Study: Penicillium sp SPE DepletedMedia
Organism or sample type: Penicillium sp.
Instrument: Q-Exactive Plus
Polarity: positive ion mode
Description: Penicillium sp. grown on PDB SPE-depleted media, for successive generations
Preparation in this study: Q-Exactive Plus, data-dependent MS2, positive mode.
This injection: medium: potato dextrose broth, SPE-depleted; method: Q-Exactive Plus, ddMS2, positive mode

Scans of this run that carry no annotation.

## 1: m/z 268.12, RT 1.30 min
108.0449/3 | 136.0395/6 | 166.0500/14 | 222.1128/100 | 250.1077/83 | 268.1181/16

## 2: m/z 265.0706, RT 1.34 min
79.0549/3 | 85.0291/14 | 93.0340/5 | 107.0496/19 | 109.0288/6 | 111.0444/6 | 127.0393/13 | 135.0442/59 | 137.0232/4 | 139.0391/86 | 145.0284/3 | 159.0441/4 | 161.0233/17 | 163.0390/24 | 165.0548/4 | 177.0545/12 | 179.0339/12 | 187.0390/31 | 189.0184/5 | 191.0336/4 | 191.0703/5 | 205.0497/20 | 207.0290/13 | 219.0657/5 | 247.0604/4 | 265.0707/100

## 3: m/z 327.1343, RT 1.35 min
123.0444/16 | 130.0654/100 | 170.0603/4 | 188.0707/13 | 200.0709/6 | 222.0917/5 | 250.0864/53 | 264.1020/8 | 310.1074/7

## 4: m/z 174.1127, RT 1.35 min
86.0971/100 | 128.1072/14 | 132.1022/22

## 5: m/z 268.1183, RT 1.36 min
136.0395/4 | 166.0499/16 | 222.1127/100 | 250.1075/81 | 268.1176/17

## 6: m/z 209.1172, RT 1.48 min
91.0548/17 | 93.0704/14 | 94.0657/31 | 105.0703/31 | 107.0496/100 | 107.0859/10 | 109.0651/19 | 109.1018/8 | 117.0701/42 | 119.0857/15 | 121.0650/23 | 121.1014/13 | 123.0441/12 | 127.0390/12 | 131.0856/87 | 133.0649/51 | 135.0806/18 | 136.0757/13 | 139.0390/32 | 145.0649/15 | 145.1012/81 | 146.0600/21 | 147.0805/24 | 149.0598/26 | 149.0962/17 | 150.0551/10 | 151.0753/25 | 155.0854/8 | 163.1120/33 | 165.0910/49 | 173.0961/51 | 174.0550/12 | 181.1222/13 | 183.1018/9 | 191.1067/49 | 209.1170/31

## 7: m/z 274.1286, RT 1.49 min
67.0550/9 | 69.0343/5 | 71.0499/6 | 84.0450/5 | 85.0654/5 | 95.0497/20 | 112.0396/9 | 113.0600/68 | 128.0707/10 | 129.0548/11 | 130.0500/58 | 144.0656/100 | 256.1182/3

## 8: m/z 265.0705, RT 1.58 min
70.0658/2 | 71.0135/2 | 79.0550/3 | 85.0290/9 | 93.0340/4 | 97.0289/2 | 107.0496/15 | 109.0289/4 | 111.0445/5 | 121.0286/3 | 127.0392/10 | 135.0441/29 | 137.0235/6 | 139.0390/21 | 145.0285/2 | 149.0594/2 | 151.0391/3 | 153.0547/3 | 159.0437/2 | 161.0235/5 | 163.0389/15 | 165.0547/10 | 167.0700/2 | 173.0601/2 | 177.0546/7 | 179.0339/7 | 181.0500/2 | 187.0391/8 | 191.0699/6 | 201.0545/3 | 205.0496/8 | 207.0286/4 | 219.0651/6 | 229.0502/2 | 247.0605/7 | 265.0707/100

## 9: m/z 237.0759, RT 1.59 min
83.0134/23 | 99.0446/24 | 111.0445/100 | 139.0391/27 | 175.0390/4 | 237.0757/6

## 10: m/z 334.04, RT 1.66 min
70.0658/5 | 86.0606/3 | 113.0599/3 | 153.0182/5 | 164.0163/22 | 171.0285/10 | 182.0267/11 | 208.0061/35 | 226.0166/100 | 232.0061/23 | 250.0166/17 | 257.9852/14 | 275.9958/27 | 294.0063/9 | 316.0271/46 | 334.0373/7

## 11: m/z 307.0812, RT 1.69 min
97.0289/3 | 123.0443/6 | 127.0392/100 | 135.0441/8 | 153.0547/31 | 163.0390/75 | 177.0548/7 | 181.0496/20 | 205.0500/3 | 261.0757/6 | 289.0706/14

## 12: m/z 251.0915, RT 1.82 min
97.0289/21 | 99.0445/4 | 113.0237/11 | 125.0599/100 | 127.0392/44 | 139.0390/7 | 153.0546/8 | 187.0753/5 | 205.0859/3

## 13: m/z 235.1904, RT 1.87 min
55.0551/5 | 57.0343/14 | 57.0707/17 | 59.0499/5 | 67.0550/50 | 69.0706/50 | 71.0498/12 | 73.0291/7 | 75.0447/31 | 79.0549/24 | 81.0705/100 | 83.0497/9 | 83.0861/33 | 85.0654/7 | 93.0704/35 | 95.0860/49 | 97.0653/10 | 97.1016/7 | 99.0809/13 | 101.0601/70 | 107.0859/33 | 109.1015/67 | 111.0807/7 | 121.1013/35 | 127.1118/21 | 135.1169/7 | 137.1324/23 | 163.1481/13 | 181.1585/11 | 189.0543/6 | 193.0493/4 | 199.1691/7

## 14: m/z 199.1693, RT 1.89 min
55.0550/16 | 57.0343/24 | 57.0707/27 | 59.0501/4 | 67.0550/61 | 69.0706/68 | 71.0499/31 | 71.0862/10 | 73.0291/31 | 74.0970/5 | 75.0447/32 | 79.0549/38 | 81.0705/100 | 83.0497/15 | 83.0861/39 | 85.0654/12 | 85.1017/7 | 91.0546/4 | 93.0704/59 | 95.0860/91 | 97.0653/25 | 97.1017/10 | 99.0808/10 | 101.0601/45 | 107.0859/49 | 109.1015/35 | 111.0807/17 | 111.1170/4 | 113.0965/5 | 121.1013/58 | 127.1119/10 | 135.1168/12 | 137.1325/21 | 163.1481/16 | 181.1586/48 | 199.1691/26

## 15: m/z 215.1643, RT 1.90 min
71.0499/4 | 71.0863/85 | 81.0705/9 | 83.0498/11 | 95.0860/4 | 99.0809/100 | 101.0601/3 | 151.1117/7 | 179.1429/7 | 197.1538/3

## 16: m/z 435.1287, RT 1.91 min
127.0391/12 | 135.0441/100 | 139.0390/97 | 163.0389/3 | 219.0651/10 | 247.0600/9 | 265.0706/8

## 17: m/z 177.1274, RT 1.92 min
55.0186/3 | 55.0550/4 | 57.0343/6 | 67.0550/10 | 69.0342/3 | 69.0706/8 | 79.0549/25 | 81.0705/22 | 83.0497/3 | 91.0547/15 | 93.0704/81 | 95.0496/5 | 95.0860/9 | 97.0651/4 | 105.0703/14 | 107.0495/4 | 107.0859/72 | 109.0652/5 | 109.1014/4 | 117.0700/17 | 119.0857/14 | 121.0650/15 | 121.1013/26 | 131.0856/20 | 133.1012/40 | 135.0805/22 | 135.1168/80 | 144.0936/4 | 149.0232/2 | 149.0962/4 | 149.1324/60 | 159.1168/51 | 177.1273/100

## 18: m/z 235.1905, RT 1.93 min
55.0551/15 | 57.0343/17 | 57.0707/19 | 59.0498/4 | 67.0550/46 | 69.0706/47 | 71.0498/13 | 73.0291/7 | 75.0448/28 | 79.0549/21 | 81.0705/100 | 83.0497/8 | 83.0861/31 | 85.0653/4 | 93.0704/33 | 95.0860/47 | 97.0653/10 | 97.1018/5 | 99.0809/10 | 101.0601/68 | 107.0859/26 | 109.1015/66 | 111.0808/6 | 121.1014/33 | 127.1118/19 | 135.1167/6 | 137.1325/19 | 163.1478/10 | 179.1062/3 | 181.1586/7 | 189.0543/3 | 193.0491/4 | 199.1693/7 | 217.0856/4

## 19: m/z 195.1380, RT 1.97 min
55.0187/5 | 71.0862/100 | 79.0548/5 | 81.0341/4 | 93.0704/6 | 99.0808/46 | 135.1167/4 | 151.1116/22 | 177.1272/11 | 195.1377/21

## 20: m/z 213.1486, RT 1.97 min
55.0187/5 | 71.0862/100 | 73.0290/4 | 81.0341/11 | 99.0444/26 | 99.0808/82 | 177.1274/4 | 195.1377/14

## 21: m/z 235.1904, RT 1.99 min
55.0550/12 | 57.0342/16 | 57.0707/21 | 59.0499/6 | 67.0549/51 | 69.0705/47 | 71.0498/11 | 71.0861/4 | 73.0290/8 | 75.0447/28 | 79.0548/21 | 81.0704/100 | 83.0496/9 | 83.0861/32 | 85.0652/5 | 93.0703/32 | 95.0859/48 | 97.0652/10 | 97.1015/5 | 99.0807/10 | 101.0600/77 | 107.0858/29 | 109.1014/65 | 111.0806/5 | 121.1012/37 | 127.1117/18 | 135.1168/8 | 137.1324/21 | 139.0387/4 | 163.1476/11 | 179.1064/7 | 181.1584/10 | 189.0547/4 | 193.0492/6 | 199.1688/7 | 217.0496/4

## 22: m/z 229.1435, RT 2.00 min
55.0186/4 | 55.0550/4 | 67.0549/8 | 71.0498/4 | 71.0862/96 | 81.0703/4 | 83.0496/4 | 85.0290/7 | 87.0446/8 | 95.0494/9 | 97.1015/4 | 99.0808/100 | 111.0442/12 | 113.0236/8 | 113.0598/5 | 123.0441/8 | 125.0961/27 | 133.1011/3 | 151.1115/29 | 165.1271/4

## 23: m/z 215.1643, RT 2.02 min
55.0550/5 | 57.0343/9 | 59.0499/7 | 67.0549/18 | 69.0705/3 | 71.0498/11 | 71.0862/90 | 73.0290/37 | 79.0547/4 | 81.0704/14 | 83.0497/40 | 89.0602/5 | 93.0702/3 | 95.0858/7 | 99.0808/100 | 101.0600/86 | 109.1014/21 | 135.1166/4 | 151.1118/6 | 179.1427/7 | 197.1535/4

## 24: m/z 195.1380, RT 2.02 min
55.0187/5 | 69.0706/3 | 71.0862/100 | 79.0548/10 | 81.0340/40 | 81.0705/6 | 83.0497/3 | 93.0703/14 | 95.0495/3 | 95.0858/3 | 97.0652/5 | 99.0808/46 | 107.0858/8 | 109.1015/3 | 121.0649/3 | 135.1167/13 | 149.1325/6 | 151.1116/36 | 153.0545/4 | 159.1167/4 | 177.1272/13 | 195.1375/23

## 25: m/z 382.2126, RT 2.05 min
70.0657/4 | 95.0608/48 | 113.0600/4 | 187.0754/9 | 213.0913/3 | 214.0859/13 | 216.1017/7 | 227.1426/5 | 228.1020/14 | 253.1214/8 | 270.1485/46 | 271.1320/3 | 282.1488/7 | 288.1591/27 | 300.1585/7 | 304.1443/11 | 308.1392/9 | 309.1469/4 | 310.1545/20 | 322.1539/5 | 346.1912/9 | 364.2014/100 | 382.2121/97

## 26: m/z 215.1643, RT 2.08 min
55.0550/3 | 57.0343/10 | 59.0499/6 | 67.0549/6 | 71.0498/5 | 71.0862/43 | 73.0291/14 | 81.0705/9 | 83.0497/39 | 95.0859/5 | 99.0808/51 | 101.0601/100 | 109.1014/10 | 151.1116/3 | 179.1428/3

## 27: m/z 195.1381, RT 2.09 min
67.0549/4 | 69.0706/3 | 71.0862/53 | 79.0548/11 | 81.0341/100 | 81.0704/6 | 83.0497/3 | 93.0703/15 | 95.0859/4 | 97.0652/4 | 99.0808/28 | 107.0858/8 | 109.1015/3 | 121.0648/4 | 135.1167/20 | 149.1325/4 | 151.1116/23 | 159.1165/4 | 177.1272/9 | 195.1375/13

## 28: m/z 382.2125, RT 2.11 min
95.0608/58 | 112.0871/3 | 187.0756/6 | 214.0859/12 | 216.1019/7 | 227.1425/6 | 228.1017/17 | 253.1219/9 | 270.1487/47 | 271.1317/3 | 282.1490/7 | 288.1590/29 | 300.1593/8 | 304.1447/9 | 308.1390/8 | 310.1544/19 | 322.1556/5 | 346.1906/6 | 364.2016/100 | 382.2121/98

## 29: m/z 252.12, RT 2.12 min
57.0707/16 | 150.0549/27 | 178.0498/100 | 206.1173/4 | 234.1124/94

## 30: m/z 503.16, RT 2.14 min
67.0550/4 | 68.0502/4 | 70.0659/15 | 85.0767/4 | 86.0606/12 | 95.0496/6 | 112.0759/4 | 113.0600/8 | 114.0554/7 | 116.0708/12 | 128.0707/23 | 131.0817/6 | 135.0441/100 | 139.0389/7 | 165.0545/5 | 309.0973/4
